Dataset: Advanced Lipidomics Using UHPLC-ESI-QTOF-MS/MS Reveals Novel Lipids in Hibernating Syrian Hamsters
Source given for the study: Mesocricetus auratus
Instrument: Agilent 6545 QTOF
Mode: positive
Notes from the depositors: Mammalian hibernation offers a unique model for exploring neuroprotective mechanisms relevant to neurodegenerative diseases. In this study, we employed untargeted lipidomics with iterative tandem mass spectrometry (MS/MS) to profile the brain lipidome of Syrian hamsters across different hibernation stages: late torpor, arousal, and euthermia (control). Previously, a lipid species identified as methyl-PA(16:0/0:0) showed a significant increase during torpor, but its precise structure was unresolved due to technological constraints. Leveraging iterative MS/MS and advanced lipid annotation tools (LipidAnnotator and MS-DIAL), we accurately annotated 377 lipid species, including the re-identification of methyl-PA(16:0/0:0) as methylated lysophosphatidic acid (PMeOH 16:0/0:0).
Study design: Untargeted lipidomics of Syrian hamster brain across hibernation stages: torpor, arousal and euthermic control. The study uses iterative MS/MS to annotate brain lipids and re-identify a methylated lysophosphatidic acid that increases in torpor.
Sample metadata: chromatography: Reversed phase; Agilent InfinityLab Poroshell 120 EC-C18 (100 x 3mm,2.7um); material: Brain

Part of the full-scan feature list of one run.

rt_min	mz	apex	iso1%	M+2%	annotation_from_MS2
10.11	744.554	1.2e4	-	-
10.12	537.395	3.7e3	39	-
10.14	745.557	5.4e3	-	-
10.16	573.466	1.7e4	37	-
10.18	775.596	1.5e4	44	13
10.20	769.557	1.7e4	-	-
10.21	610.588	3.3e3	42	12
10.21	768.555	4.0e4	-	-
10.21	770.560	4.0e3	24	-
10.22	812.521	3.0e3	49	-
10.22	826.606	2.3e3	52	27
10.26	890.638	2.3e3	59	25
10.29	810.682	9.4e3	-	-
10.29	788.672	5.8e3	46	13
10.29	752.601	4.9e3	48	-
10.30	811.685	4.9e3	-	-
10.30	832.663	4.3e3	56	-
10.30	730.619	3.6e3	-	-
10.34	745.621	2.3e3	-	-
10.44	749.589	2.9e3	-	-
10.46	718.574	4.2e3	-	-
10.46	748.586	6.9e3	-	-
10.68	118.086	9.5e4	-	-
10.80	119.090	5.1e3	-	-
10.82	774.602	1.6e4	44	-
10.85	224.128	1.3e4	-	-
10.86	720.590	7.3e3	43	-
10.89	128.954	2.3e3	-	-
10.96	779.564	2.6e3	-	-
10.99	776.559	8.7e3	48	15
11.12	768.587	2.5e3	-	-
11.14	746.607	6.0e4	38	9
11.15	724.524	3.8e3	-	-
11.16	702.543	1.8e4	40	-
11.16	812.697	4.7e3	51	20
11.17	804.658	2.7e3	-	-
11.24	794.613	5.8e4	45	10
11.24	772.629	2.5e4	46	-
11.24	754.619	1.6e4	44	15
11.26	830.683	1.4e4	48	14
11.26	774.634	2.8e3	-	-
11.29	856.698	1.3e4	48	14
11.29	780.635	1.2e4	-	-
11.29	696.650	4.4e3	44	15
11.29	786.611	3.7e3	46	-
11.30	820.629	5.3e4	44	11
11.30	798.646	1.7e4	46	12
11.31	750.541	4.8e3	44	-
11.32	728.559	2.1e4	43	-
11.33	752.559	1.3e4	45	12
11.35	774.540	3.4e3	48	15
11.35	604.506	5.0e3	39	-
11.36	624.606	8.3e5	39	7
11.36	566.552	1.5e5	36	6
11.36	588.534	1.0e5	35	6
11.36	548.541	9.0e4	34	6
11.36	1154.076	1.3e4	80	28
11.37	627.613	7.7e3	14	-
11.41	759.639	9.5e4	41	9
11.41	781.622	1.2e4	43	-
11.44	866.585	3.9e3	-	-
11.45	762.603	6.5e5	41	9
11.45	784.584	4.8e4	40	9
11.45	820.655	2.1e5	45	10
11.45	785.653	1.0e4	40	11	C45H90N2O6P+
11.45	838.631	5.5e3	-	-
11.45	800.557	2.5e3	56	20
11.46	798.645	6.6e3	57	-
11.46	856.698	3.3e3	53	16
11.46	667.646	2.6e3	45	15
11.47	839.635	2.5e3	-	-
11.48	780.632	5.5e3	-	-
11.49	824.661	7.5e3	52	18
11.49	882.714	3.6e3	54	-
11.50	806.649	5.2e3	65	21
11.50	738.624	3.0e3	71	24
11.51	778.618	3.5e4	43	-
11.51	814.688	2.1e4	45	13
11.51	756.635	1.9e4	46	12
11.51	794.591	2.7e3	40	-
11.54	828.692	3.3e3	62	16
11.55	788.620	1.8e6	48	12
11.55	846.672	5.9e5	49	12
11.55	650.620	2.0e4	41	10
11.55	804.630	1.2e4	45	-
11.55	796.586	1.0e4	54	14
11.55	782.650	7.5e3	55	21
11.55	840.704	7.1e3	48	16
11.55	1576.224	6.0e3	105	52
11.55	592.566	4.2e3	48	16
11.55	895.576	3.1e3	55	17
11.55	574.555	2.4e3	41	-
11.55	810.600	1.6e5	43	9
11.55	892.601	8.2e3	50	16
11.55	811.100	6.6e3	21	-
11.55	568.335	3.3e3	27	-
11.55	614.548	2.3e3	53	-
11.56	826.572	8.7e3	47	17
11.57	818.589	4.6e3	48	-
11.59	872.685	1.8e4	53	13
11.59	836.614	4.6e3	49	-
11.60	814.633	6.2e4	45	11
11.60	774.645	1.8e4	-	-
11.60	811.668	6.8e3	52	-
11.60	758.221	4.0e3	72	57
11.60	799.247	3.5e3	-	-
11.60	801.247	2.4e3	49	29
11.61	796.628	3.6e4	43	11
11.61	800.248	2.8e3	-	-
11.61	482.405	2.4e3	-	-
11.62	746.570	4.8e4	37	8
11.62	775.645	1.7e4	35	12
11.62	768.552	1.1e4	44	-
11.62	832.698	5.1e3	50	-
11.63	822.643	2.6e4	44	13
11.63	800.661	1.1e4	-	-
11.63	739.569	9.2e3	42	-
11.63	790.534	4.5e3	40	18
11.63	734.613	4.3e3	44	13
11.63	858.712	4.3e3	56	18
11.63	844.606	3.0e3	52	-
11.64	830.647	1.9e4	44	11
11.64	866.719	1.1e4	53	19
11.64	626.619	7.9e3	36	-
11.64	772.585	7.3e3	49	-
11.64	809.665	3.3e3	33	-
11.64	794.567	2.5e3	35	-
11.64	568.565	2.4e3	42	-
11.67	808.630	1.4e4	47	-
11.67	786.645	4.5e3	57	-
11.67	768.635	3.7e3	59	24
11.67	844.697	3.3e3	51	-
11.68	834.645	4.6e4	47	-
11.68	794.650	9.0e3	58	-
11.68	870.714	8.7e3	54	-
11.68	850.618	2.4e3	54	27
11.68	395.305	2.3e3	19	-
11.69	801.659	1.8e4	41	11
11.69	765.585	1.3e4	47	14
11.69	760.629	7.5e3	-	-
11.69	830.706	2.3e3	-	-
11.70	761.652	1.4e4	46	10
11.73	780.633	3.2e4	45	12
11.73	758.651	1.7e4	44	-
11.73	816.704	1.7e4	49	14
11.73	638.619	1.2e4	45	14
11.73	623.619	1.1e4	43	8
11.73	787.667	4.6e3	-	-
11.73	783.639	3.3e3	-	-
11.73	826.676	2.9e3	-	-
11.73	805.679	2.8e3	-	-
11.73	849.662	2.6e3	-	-
11.73	827.675	2.5e3	37	-
11.73	391.284	2.3e3	-	-
11.73	565.566	2.9e3	35	-
11.74	806.649	7.8e3	51	18
11.74	842.718	4.6e3	52	-
11.75	784.664	4.7e3	60	-
11.75	814.711	3.9e3	56	-
11.75	817.649	2.3e3	-	-
11.77	368.425	6.0e3	29	-
11.77	799.668	3.2e3	-	-
11.78	776.620	5.4e3	37	15
11.78	548.504	5.8e4	33	6
11.78	780.591	1.3e4	77	31
11.78	526.519	1.2e4	34	7
11.78	807.595	9.6e3	51	13
11.78	818.648	8.7e3	50	-
11.78	802.572	4.8e3	48	19
11.78	796.665	4.6e3	-	-
11.78	589.530	4.0e3	46	-
11.78	746.605	2.6e3	43	-
11.78	824.556	2.3e3	43	24
11.79	475.414	5.4e3	32	-
11.81	802.635	1.1e4	53	15
11.81	832.663	2.9e3	54	-
11.81	704.559	2.4e3	41	-
11.81	464.358	2.3e3	-	-
11.82	589.461	3.2e3	50	-
11.82	438.379	2.3e3	-	-
11.83	752.556	1.4e4	35	11
11.83	772.622	6.0e3	53	-
11.83	774.539	5.5e3	42	-
11.85	730.576	7.8e4	38	8
11.85	788.626	1.3e4	-	-
11.85	686.571	4.1e3	40	16
11.85	798.640	3.5e3	53	-
11.85	814.678	3.2e3	56	-
11.85	830.679	2.3e3	49	-
11.86	826.679	3.7e5	53	13
11.86	884.733	3.3e5	57	14
11.86	848.662	3.0e5	51	-
11.86	808.669	2.6e5	54	-
11.86	800.663	1.2e5	44	11
11.86	858.716	1.0e5	48	-
11.86	822.645	9.7e4	45	-
11.86	782.652	9.2e4	47	10
11.86	756.591	2.7e4	40	10
11.86	748.622	1.0e4	44	8
11.86	864.633	9.5e3	52	19
